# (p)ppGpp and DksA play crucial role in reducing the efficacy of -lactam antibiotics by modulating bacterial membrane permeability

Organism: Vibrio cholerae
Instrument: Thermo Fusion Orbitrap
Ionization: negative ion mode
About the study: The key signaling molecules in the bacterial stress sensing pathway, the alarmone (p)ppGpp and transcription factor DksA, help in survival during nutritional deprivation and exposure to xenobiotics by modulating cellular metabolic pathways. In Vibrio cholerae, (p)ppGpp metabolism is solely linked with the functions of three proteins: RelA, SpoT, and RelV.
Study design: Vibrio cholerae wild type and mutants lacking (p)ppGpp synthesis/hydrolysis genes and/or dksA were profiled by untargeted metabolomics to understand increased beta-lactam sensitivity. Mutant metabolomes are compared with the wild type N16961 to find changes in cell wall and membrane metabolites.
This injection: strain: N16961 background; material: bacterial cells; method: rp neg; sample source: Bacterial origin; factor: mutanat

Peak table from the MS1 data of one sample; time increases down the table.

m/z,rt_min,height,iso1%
330.167,5.66,8.0e3,-
136.863,5.66,7.2e3,-
100.004,5.66,5.6e3,-
475.838,5.66,4.2e3,-
572.852,5.66,4.1e3,-
200.063,5.66,3.9e3,-
360.178,5.69,3.1e4,-
209.919,5.69,9.8e3,-
238.937,5.69,6.6e3,-
181.947,5.69,4.2e3,-
315.878,5.69,3.4e3,-
207.976,5.69,3.4e3,-
90.993,5.72,2.0e4,-
91.014,5.72,1.8e4,-
388.173,5.72,1.1e4,-
488.829,5.72,4.6e3,-
413.881,5.72,3.8e3,-
185.118,5.72,3.2e3,-
321.904,5.72,2.6e3,-
367.919,5.75,4.4e3,-
536.885,5.75,3.3e3,-
124.040,5.75,3.3e3,-
196.944,5.75,3.2e3,-
420.869,5.75,3.1e3,-
165.894,5.75,2.8e3,-
114.019,5.78,4.5e3,-
521.855,5.78,3.8e3,-
417.900,5.78,3.8e3,-
213.915,5.78,3.6e3,-
176.952,5.78,2.9e3,-
298.177,5.81,3.6e4,-
394.530,5.81,3.4e4,-
808.077,5.81,2.6e4,27
170.833,5.81,2.3e4,-
197.043,5.81,1.3e4,-
395.031,5.81,7.5e3,-
366.165,5.81,4.0e3,-
263.956,5.81,3.5e3,-
233.861,5.81,3.2e3,-
297.143,5.84,1.8e4,-
